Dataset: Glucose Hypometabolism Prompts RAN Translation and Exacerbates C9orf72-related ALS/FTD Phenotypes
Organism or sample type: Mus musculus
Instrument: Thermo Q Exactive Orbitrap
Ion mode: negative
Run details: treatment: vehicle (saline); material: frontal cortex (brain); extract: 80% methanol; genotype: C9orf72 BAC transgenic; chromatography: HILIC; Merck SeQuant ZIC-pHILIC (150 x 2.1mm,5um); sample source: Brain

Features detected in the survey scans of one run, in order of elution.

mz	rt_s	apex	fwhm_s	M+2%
395.132	314	4.7e4	12	-
445.147	314	4.0e4	12	-
81.780	314	1.9e4	15	-
326.136	315	2.2e5	15	-
126.936	315	1.2e5	11	-
134.006	315	1.1e5	19	-
326.142	315	1.1e5	15	-
134.051	315	1.1e5	12	-
134.054	315	8.8e4	18	45
498.141	315	8.1e4	9	-
326.148	315	7.2e4	11	-
231.044	315	7.1e4	14	-
128.933	315	6.6e4	11	-
83.025	315	6.0e4	164	-
154.051	315	5.0e4	162	-
356.121	315	4.9e4	7	-
577.149	315	3.8e4	7	-
324.048	315	3.4e4	19	-
197.057	315	2.4e4	24	-
329.118	316	1.4e5	18	-
134.088	316	1.3e5	18	-
636.163	316	1.0e5	20	-
350.071	316	7.1e4	14	-
271.105	316	4.8e4	159	-
384.152	316	4.3e4	8	-
122.022	316	4.3e4	19	-
272.057	316	3.6e4	14	-
305.060	316	3.4e4	4	-
126.056	316	3.3e4	110	-
178.051	317	1.9e5	12	-
325.951	317	1.5e5	12	-
125.900	317	1.0e5	14	-
116.972	317	8.6e4	186	-
328.063	317	5.7e4	14	-
265.973	317	4.4e4	13	-
326.922	317	4.3e4	12	-
124.007	317	3.8e4	14	-
326.159	317	3.6e4	17	-
87.020	317	3.4e4	155	-
238.108	317	3.4e4	18	-
